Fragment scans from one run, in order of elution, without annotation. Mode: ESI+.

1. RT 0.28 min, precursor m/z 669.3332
1. 295.3001   999
2. 652.5795   728
3. 651.5894   318
4. 529.3563   290
5. 650.8146   261
6. 439.0017   229
7. 625.9900   227
8. 340.0898   214
9. 444.4612   207
10. 546.0240   200
11. 584.6431   195
12. 483.4257   175
13. 602.9044   152
14. 609.0325   145
15. 293.2901   144
16. 621.9003   143
17. 325.3443   142
18. 640.6592   134

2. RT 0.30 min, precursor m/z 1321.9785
1. 1296.9934   999
2. 1257.7671   540
3. 1242.4521   415
4. 477.0434   276
5. 1291.7734   244
6. 1024.9526   214
7. 767.0223   190
8. 1179.2932   183
9. 1219.7023   182
10. 813.6318   180
11. 449.6527   175
12. 689.7781   175
13. 1225.3727   174
14. 985.5146   173
15. 393.0965   172
16. 602.6584   171
17. 721.9404   171
18. 793.6351   170

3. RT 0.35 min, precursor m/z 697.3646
1. 323.2867   999
2. 680.4890   532
3. 340.1045   262
4. 653.7725   178
5. 679.0545   175
6. 612.7549   150
7. 557.1051   144
8. 512.4967   111
9. 291.9633   108
10. 475.4266   107
11. 593.4916   101
12. 437.3952   99
13. 582.4551   88
14. 655.2870   87
15. 636.7949   84
16. 498.4590   82
17. 511.7701   77
18. 510.9397   72

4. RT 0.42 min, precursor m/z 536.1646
1. 281.0512   999
2. 299.0617   579
3. 149.0451   548
4. 344.9746   239
5. 326.9651   190
6. 147.0658   153
7. 415.0399   142
8. 221.0851   131
9. 359.0251   88
10. 223.0623   81
11. 499.0187   68
12. 324.3669   61
13. 479.9434   59
14. 104.9709   57
15. 160.9763   55
16. 139.1120   54

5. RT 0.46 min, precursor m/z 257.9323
1. 241.1032   999
2. 240.2355   910
3. 168.1999   271
4. 216.1727   254
5. 198.1237   227
6. 135.0234   194
7. 86.0475   177
8. 153.0392   173
9. 88.9433   134
10. 187.2179   112
11. 229.1826   94
12. 155.9500   91
13. 197.0315   80
14. 186.0107   66
15. 99.0593   63
16. 183.1773   45
17. 157.1877   44
18. 104.0165   43

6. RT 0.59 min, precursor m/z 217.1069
1. 199.0287   999
2. 155.0637   922
3. 175.9840   667
4. 173.1165   548
5. 157.0148   140
6. 111.0387   136
7. 158.0726   115
8. 211.2531   102
9. 200.0927   88
10. 83.0072   82
11. 189.1750   80
12. 129.0483   67
13. 194.1692   63
14. 156.0285   52
15. 135.1222   47
16. 175.1203   37
17. 99.0412   35
18. 130.0266   35

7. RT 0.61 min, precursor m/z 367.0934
1. 309.0106   999
2. 340.1228   276
3. 348.8501   119
4. 307.2256   118
5. 323.1266   79
6. 301.2512   74
7. 122.9093   68
8. 80.9961   59
9. 149.1482   52
10. 279.2682   51
11. 117.1485   47
12. 177.1743   44
13. 324.9084   41
14. 343.7534   39
15. 221.0714   33
16. 350.1123   32
17. 241.1263   32
18. 233.2470   30

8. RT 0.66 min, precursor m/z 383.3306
1. 365.0699   999
2. 366.1192   449
3. 247.3067   381
4. 339.0266   357
5. 323.1046   341
6. 299.2354   338
7. 324.9569   290
8. 309.3387   225
9. 320.7449   187
10. 235.2206   184
11. 118.9929   167
12. 151.1016   164
13. 271.2479   147
14. 163.1640   136
15. 245.2642   132
16. 145.0020   128
17. 293.2910   123
18. 295.2267   122

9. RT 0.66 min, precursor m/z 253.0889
1. 235.1377   999
2. 217.0710   303
3. 210.9640   177
4. 195.0684   139
5. 193.1009   110
6. 197.1814   105
7. 225.1316   83
8. 176.9352   78
9. 153.0869   70
10. 209.1847   58
11. 151.0197   53
12. 174.9823   46
13. 99.1331   39
14. 207.0581   39
15. 189.2082   39
16. 135.1356   39
17. 125.0878   35
18. 111.0948   34

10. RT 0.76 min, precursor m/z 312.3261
1. 294.2781   999
2. 295.2250   635
3. 271.2013   156
4. 296.2062   124
5. 268.1858   83
6. 252.1018   81
7. 276.2867   80
8. 80.9947   69
9. 272.0706   67
10. 186.9347   56
11. 239.2178   56
12. 281.9778   53
13. 234.2310   48
14. 164.1233   42
15. 139.1744   36
16. 251.1245   33
17. 189.1131   31
18. 233.0333   29

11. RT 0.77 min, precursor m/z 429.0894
1. 341.0959   999
2. 318.8689   547
3. 411.1164   162
4. 359.0966   151
5. 208.9472   104
6. 420.8506   100
7. 371.2408   75
8. 384.8356   73
9. 270.1604   72
10. 368.7501   70
11. 346.8047   53
12. 402.8824   45
13. 220.0721   44
14. 322.2637   40
15. 287.1293   38
16. 411.9204   36
17. 319.9016   35
18. 387.9565   33

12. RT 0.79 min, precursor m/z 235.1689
1. 217.0506   999
2. 175.0045   259
3. 193.0628   223
4. 165.1522   165
5. 128.9136   164
6. 199.2109   157
7. 217.9449   155
8. 179.0598   151
9. 193.8491   137
10. 135.0599   120
11. 151.0115   114
12. 177.0944   110
13. 115.1337   107
14. 176.2091   101
15. 189.1396   93
16. 99.0150   86
17. 119.0499   76
18. 191.0976   71

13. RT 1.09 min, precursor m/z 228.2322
1. 211.1002   999
2. 193.1593   641
3. 152.1826   390
4. 187.0233   190
5. 186.1861   188
6. 175.2233   165
7. 133.0390   130
8. 182.2000   128
9. 102.1215   127
10. 185.1331   116
11. 167.9334   114
12. 164.9402   101
13. 170.0515   100
14. 191.1887   86
15. 129.9440   84
16. 95.0258   74
17. 100.0499   71
18. 192.1971   61

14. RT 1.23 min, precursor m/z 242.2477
1. 225.1765   999
2. 197.8767   561
3. 224.1315   504
4. 183.1852   185
5. 201.0326   141
6. 155.0774   124
7. 207.1670   118
8. 214.1924   104
9. 182.1381   89
10. 173.1224   84
11. 123.9772   83
12. 213.1731   76
13. 157.0010   75
14. 110.0864   72
15. 178.2130   71
16. 201.7709   64
17. 180.1051   62
18. 107.9959   59

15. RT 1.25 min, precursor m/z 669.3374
1. 340.0917   999
2. 652.2648   933
3. 583.8719   516
4. 643.0577   487
5. 584.7744   444
6. 624.7048   434
7. 589.9813   370
8. 537.4478   359
9. 295.3083   356
10. 498.1816   309
11. 262.1623   304
12. 412.7898   299
13. 580.4045   270
14. 649.6058   266
15. 651.1895   213
16. 615.1574   209
17. 559.8651   193
18. 650.5336   176

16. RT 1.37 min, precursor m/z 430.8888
1. 320.9272   999
2. 413.0283   567
3. 343.0577   442
4. 318.9798   352
5. 208.9372   185
6. 341.1258   154
7. 210.9869   135
8. 408.1023   128
9. 342.1617   117
10. 290.8896   97
11. 387.1665   91
12. 360.0165   91
13. 404.8512   88
14. 385.2116   86
15. 414.8526   86
16. 343.7587   70
17. 311.1916   66
18. 297.8725   63

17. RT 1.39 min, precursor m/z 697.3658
1. 680.5490   999
2. 679.7016   732
3. 634.7377   611
4. 653.1606   431
5. 654.0121   416
6. 608.1428   384
7. 655.4872   359
8. 578.1180   310
9. 638.0234   301
10. 340.0045   287
11. 625.2739   286
12. 612.9131   268
13. 675.3271   250
14. 661.0579   230
15. 622.1074   225
16. 572.0753   205
17. 671.7717   164
18. 553.8048   164

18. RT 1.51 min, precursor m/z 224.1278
1. 206.1190   999
2. 164.9984   535
3. 182.9542   363
4. 196.2473   326
5. 207.0489   252
6. 152.0005   206
7. 199.1702   198
8. 180.9372   109
9. 58.0734   100
10. 180.0172   76
11. 208.0476   71
12. 120.9517   61
13. 138.9512   59
14. 123.1124   55
15. 147.8902   43

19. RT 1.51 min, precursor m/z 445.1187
1. 429.1070   999
2. 427.0151   156
3. 427.9928   104
4. 400.9018   77
5. 362.9508   77
6. 418.9121   60
7. 341.1716   59
8. 385.0146   53
9. 420.0988   38
10. 436.9624   37
11. 402.0150   31
12. 360.0604   28
13. 387.1433   27
14. 421.8506   26
15. 328.7784   23
16. 404.1990   23
17. 399.9070   21

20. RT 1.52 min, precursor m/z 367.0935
1. 309.0996   999
2. 349.3607   261
3. 340.2115   206
4. 348.7233   128
5. 207.2451   71
6. 323.1538   68
7. 350.2967   62
8. 339.3910   56
9. 281.3186   54
10. 279.2528   36
11. 125.1159   35
12. 175.1291   33
13. 261.1221   31
14. 150.8660   29
15. 241.2613   27
16. 340.9388   27
17. 284.9586   26
18. 303.9298   26

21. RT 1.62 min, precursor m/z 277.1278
1. 259.2074   999
2. 203.1482   759
3. 231.2348   700
4. 232.9339   458
5. 260.0201   318
6. 236.9468   294
7. 169.0244   226
8. 236.0049   168
9. 135.1361   165
10. 163.0537   165
11. 221.2411   161
12. 249.7734   149
13. 165.0528   143
14. 216.9891   137
15. 242.2142   122
16. 167.0843   113
17. 171.2020   110
18. 241.0528   107

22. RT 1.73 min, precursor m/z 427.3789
1. 269.2192   999
2. 315.3849   245
3. 409.1273   233
4. 287.2536   223
5. 129.0281   205
6. 367.0580   104
7. 297.3051   85
8. 111.0308   83
9. 141.1078   67
10. 382.8957   53
11. 343.1449   46
12. 237.1810   44
13. 365.0241   37
14. 85.0985   36
15. 361.1450   31
16. 311.2867   29
17. 328.9556   29
18. 203.0514   27

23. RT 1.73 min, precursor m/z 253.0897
1. 235.2192   999
2. 217.2696   262
3. 196.2148   163
4. 207.1902   147
5. 169.0651   109
6. 195.1012   96
7. 193.1640   95
8. 197.0922   93
9. 133.1032   88
10. 211.1086   85
11. 187.2159   73
12. 131.0225   69
13. 185.2402   64
14. 173.0947   63
15. 121.1047   52
16. 137.1172   51
17. 157.0866   47
18. 175.0605   45

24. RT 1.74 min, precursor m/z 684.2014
1. 429.1639   999
2. 355.0684   220
3. 666.4894   138
4. 341.0849   126
5. 499.4375   121
6. 358.8258   92
7. 598.9670   71
8. 640.1349   65
9. 658.8558   59
10. 624.8917   49
11. 622.9783   49
12. 295.1495   46
13. 599.7738   46
14. 356.1971   45
15. 643.2440   42
16. 624.2085   39
17. 609.6838   35
18. 626.1390   34

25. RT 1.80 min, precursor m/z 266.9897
1. 249.1812   999
2. 231.1617   567
3. 248.3059   513
4. 169.1116   242
5. 99.0310   132
6. 207.2135   129
7. 239.1656   123
8. 97.0552   108
9. 107.1172   103
10. 208.1870   101
11. 223.2415   77
12. 127.1200   76
13. 250.2299   75
14. 151.1265   70
15. 225.1641   70
16. 196.1667   63
17. 120.0747   60
18. 135.1156   60

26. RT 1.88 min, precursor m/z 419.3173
1. 293.2293   999
2. 275.0547   776
3. 358.7842   775
4. 375.0475   615
5. 127.0242   587
6. 401.8825   557
7. 400.8670   466
8. 85.0716   457
9. 360.8965   349
10. 378.0450   332
11. 149.0077   291
12. 392.9228   231
13. 377.0745   194
14. 221.0428   190
15. 71.0134   186
16. 378.6917   164
17. 117.1289   157
18. 341.7761   136

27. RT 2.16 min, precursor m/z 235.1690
1. 235.1690   999
2. 128.9536   403
3. 193.0204   59
4. 104.1135   24
5. 102.8539   23
6. 108.0652   23
7. 112.9545   23

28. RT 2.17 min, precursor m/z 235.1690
1. 217.1094   999
2. 175.0952   593
3. 193.0580   297
4. 194.0153   198
5. 122.9742   188
6. 207.0628   177
7. 189.1836   168
8. 190.1362   145
9. 191.9682   125
10. 134.9801   111
11. 217.9911   97
12. 116.0877   91
13. 147.0943   88
14. 176.0216   86
15. 101.0907   83
16. 165.1055   73
17. 206.1065   71
18. 122.0601   54

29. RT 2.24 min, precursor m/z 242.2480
1. 224.1602   999
2. 225.1118   803
3. 197.9267   530
4. 196.1288   314
5. 199.0927   274
6. 142.1399   229
7. 184.0841   218
8. 140.0788   144
9. 107.9332   106
10. 136.1558   102
11. 88.0993   95
12. 230.8617   70
13. 218.9701   54
14. 157.1064   52
15. 81.0979   48
16. 102.0777   42
17. 124.0100   40
18. 165.2014   40

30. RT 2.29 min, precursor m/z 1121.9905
1. 1091.4567   999
2. 1059.2244   917
3. 1087.6804   360
4. 945.7728   359
5. 996.3009   257
6. 841.1041   191
7. 1068.3052   163
8. 1085.7271   163
9. 1034.7028   146

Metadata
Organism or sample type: Homo sapiens
MS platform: LTQ Orbitrap Velos
Study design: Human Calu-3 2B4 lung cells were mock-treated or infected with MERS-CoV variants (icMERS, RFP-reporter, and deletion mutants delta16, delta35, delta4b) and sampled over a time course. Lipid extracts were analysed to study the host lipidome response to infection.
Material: Calu-3 2B4 cells
Treatment: MERS-CoV expressing RFP infection
Time: 24 hours
Method: lipidomics, positive mode
Data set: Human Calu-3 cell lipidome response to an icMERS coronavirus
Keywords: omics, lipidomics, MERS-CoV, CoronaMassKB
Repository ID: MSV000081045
